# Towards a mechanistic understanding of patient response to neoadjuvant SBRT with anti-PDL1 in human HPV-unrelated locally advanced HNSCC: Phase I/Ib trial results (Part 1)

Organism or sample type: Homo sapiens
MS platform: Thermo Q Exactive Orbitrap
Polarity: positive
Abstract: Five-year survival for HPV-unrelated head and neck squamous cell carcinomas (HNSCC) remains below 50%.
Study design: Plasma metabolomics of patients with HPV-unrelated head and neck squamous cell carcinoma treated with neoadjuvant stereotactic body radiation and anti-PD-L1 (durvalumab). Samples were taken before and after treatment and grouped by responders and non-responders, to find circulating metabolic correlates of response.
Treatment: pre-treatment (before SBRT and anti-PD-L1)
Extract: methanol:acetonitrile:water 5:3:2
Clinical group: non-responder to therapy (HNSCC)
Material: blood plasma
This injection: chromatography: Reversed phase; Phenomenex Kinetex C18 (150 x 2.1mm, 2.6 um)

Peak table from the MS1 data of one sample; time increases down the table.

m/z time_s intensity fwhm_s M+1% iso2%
146.117 240 5.8e4 9 - -
169.997 240 5.6e4 9 - -
70.041 240 4.7e4 4 - -
133.086 240 4.7e4 5 - -
224.128 240 4.0e4 4 - -
140.962 240 3.5e4 2 - -
581.097 241 1.1e5 3 - -
537.165 241 9.3e4 8 - -
464.083 241 8.2e4 8 - -
148.097 241 5.0e4 3 - -
322.076 241 4.3e4 2 - -
108.056 241 3.7e4 3 - -
196.126 241 3.5e4 4 - -
288.004 241 2.9e5 9 - -
814.178 241 1.8e5 11 - -
123.049 241 1.6e5 5 - -
236.090 241 1.5e5 19 - -
146.045 241 1.1e5 6 - -
285.041 241 1.0e5 5 - -
612.182 241 5.2e4 11 - -
216.123 241 3.8e4 10 - -
469.177 242 9.4e4 7 - -
372.071 242 8.5e4 10 - -
635.107 242 6.7e4 10 - -
244.014 242 6.5e4 10 - -
258.030 242 6.2e4 13 - -
154.061 242 3.4e4 4 - -
166.528 242 9.8e4 4 - -
125.964 242 6.3e4 16 - -
476.952 242 6.2e4 4 - -
102.075 242 5.7e4 2 - -
174.128 242 4.9e4 9 - -
130.069 242 4.6e4 2 - -
138.480 242 4.4e4 4 - -
138.091 242 4.2e4 2 - -
137.071 242 4.1e4 3 - -
333.050 242 3.8e4 2 - -
684.201 242 5.9e4 2 - -
264.089 242 4.8e4 7 - -
509.188 242 4.5e4 2 - -
233.077 242 3.9e4 3 - -
873.186 243 5.8e4 12 - -
116.082 243 4.8e4 8 - -
113.108 243 4.9e4 3 - -
140.034 243 3.9e4 6 - -
158.037 243 2.9e5 23 18 -
641.107 243 2.7e5 11 27 37
178.550 243 1.6e5 8 - -
932.193 243 1.1e5 8 - -
527.183 243 8.4e4 13 - -
323.980 243 8.4e4 12 - -
353.010 243 8.2e4 11 - -
637.107 243 7.4e4 12 - -
332.205 243 6.8e4 22 - -
332.048 243 6.5e4 9 - -
298.081 243 5.7e4 8 - -
661.084 243 5.7e4 5 - -
120.081 243 4.2e4 8 - -
137.987 243 4.0e4 6 - -
152.082 243 3.9e4 3 - -
640.104 243 2.7e5 10 - -
84.056 243 2.1e5 10 - -
585.187 243 2.1e5 22 - -
317.084 243 2.0e5 48 - -
263.086 243 1.3e5 20 - -
146.045 243 1.2e5 9 - -
177.009 243 7.3e4 10 - -
151.087 243 4.4e4 5 - -
633.005 243 4.4e4 2 - -
164.070 243 4.2e4 17 - -
218.138 243 4.2e4 7 - -
88.040 244 3.0e5 4 - -
149.071 244 1.1e5 32 - -
82.639 244 8.5e4 2 - -
83.486 244 7.9e4 2 - -
443.986 244 4.7e4 4 - -
156.077 244 4.0e4 3 - -
71.061 244 3.8e4 5 - -
198.992 244 3.6e4 3 - -
185.092 244 3.1e4 3 - -
110.009 244 4.6e4 3 - -
99.092 244 3.6e4 3 - -
81.071 244 3.5e4 5 - -
196.523 244 1.9e5 7 - -
123.049 244 1.1e5 6 - -
952.169 244 7.3e4 12 - -
662.057 244 6.7e4 4 - -
95.086 244 5.3e4 5 - -
470.988 244 4.5e4 13 - -
192.022 244 4.3e4 1 - -
217.105 244 3.5e4 3 - -
343.046 245 7.5e4 13 - -
712.992 245 5.0e4 4 - -
114.063 245 4.0e4 22 - -
213.185 245 2.9e4 5 - -
300.024 245 9.2e4 11 - -
188.536 245 4.1e4 2 - -
196.097 245 3.8e4 3 - -
290.312 245 1.8e5 2 - -
872.184 245 1.3e5 11 - -
387.035 245 1.1e5 3 - -
145.097 245 8.1e4 6 - -
176.512 245 6.5e4 5 - -
447.117 245 5.5e4 3 - -
241.074 245 4.9e4 7 - -
194.117 245 4.5e4 10 - -
133.086 245 4.1e4 2 - -
667.174 245 3.8e4 7 - -
218.085 245 3.6e4 3 - -
708.037 246 2.7e5 8 - -
536.165 246 2.1e5 24 - -
190.090 246 1.7e5 20 - -
676.046 246 1.4e5 9 - -
132.068 246 9.8e4 9 - -
689.015 246 9.5e4 9 - -
299.055 246 8.8e4 14 - -
110.522 246 7.2e4 4 - -
379.990 246 6.5e4 5 - -
676.073 246 6.2e4 8 - -
928.193 246 6.0e4 8 - -
124.041 246 5.5e4 2 - -
383.965 246 5.4e4 7 - -
215.128 246 5.1e4 6 - -
196.028 246 5.0e4 5 - -
933.196 246 4.4e4 2 - -
80.025 246 4.3e4 4 - -
144.138 246 4.1e4 5 - -
706.042 246 3.9e4 4 - -
141.051 246 3.7e4 2 - -
249.108 246 3.7e4 6 - -
295.933 246 1.3e5 4 - -
94.546 247 1.7e5 15 - -
694.019 247 1.1e5 8 - -
291.012 247 8.9e4 9 - -
324.002 247 8.4e4 14 - -
368.994 247 8.1e4 10 - -
352.015 247 8.0e4 8 - -
127.075 247 6.0e4 10 - -
696.014 247 5.6e4 7 - -
174.514 247 4.4e4 5 - -
165.091 247 4.0e4 9 - -
166.004 247 3.9e4 2 - -
128.045 247 3.8e4 4 - -
79.477 247 3.5e4 4 - -
636.104 247 2.8e5 10 - -
674.076 247 2.4e5 7 28 -
89.507 247 1.6e5 8 - -
293.232 247 1.4e5 12 - -
488.998 247 6.4e4 13 - -
115.070 247 4.5e4 4 - -
125.060 247 3.9e4 1 - -
181.026 247 3.8e4 4 - -
290.303 247 2.3e5 2 - -
363.035 247 1.5e5 10 - -
190.071 247 1.4e5 39 - -
611.184 247 6.7e4 12 - -
168.016 247 5.8e4 1 - -
307.113 247 4.4e4 2 - -
374.099 247 3.7e4 3 - -
157.097 247 3.7e4 2 - -
192.062 247 3.3e4 2 - -
613.112 247 2.9e4 5 - -
149.023 248 2.1e5 22 - -
110.522 248 1.0e5 2 - -
297.243 248 4.8e4 4 - -
815.180 248 4.8e4 6 - -
196.126 248 4.6e4 5 - -
81.071 248 4.4e4 4 - -
264.181 248 4.2e4 4 - -
695.020 248 4.1e4 4 - -
285.041 248 4.1e4 3 - -
128.082 248 3.7e4 2 - -
108.081 248 3.5e4 3 - -
195.138 248 3.5e4 3 - -
88.040 248 2.0e5 3 - -
586.191 248 6.1e4 12 - -
479.046 248 5.5e4 8 - -
196.017 248 5.2e4 11 - -
88.113 248 5.0e4 3 - -
224.128 248 4.7e4 5 - -
152.995 248 4.7e4 19 - -
143.039 249 2.1e5 4 - -
660.082 249 1.7e5 12 - -
292.964 249 1.1e5 7 - -
248.095 249 8.8e4 14 - -
158.538 249 5.5e4 3 - -
162.065 249 4.5e4 7 - -
155.993 249 4.3e4 3 - -
133.086 249 3.2e4 2 - -
150.055 249 3.0e4 5 - -
157.086 249 3.5e4 2 - -
154.123 249 3.4e4 2 - -
658.223 249 3.4e4 3 - -
80.025 249 3.4e4 3 - -
137.071 249 2.9e4 3 - -
168.016 249 4.6e4 3 - -
123.081 249 3.5e4 4 - -
171.138 249 3.4e4 3 - -
635.107 249 3.0e4 2 - -
557.173 250 4.9e4 8 - -
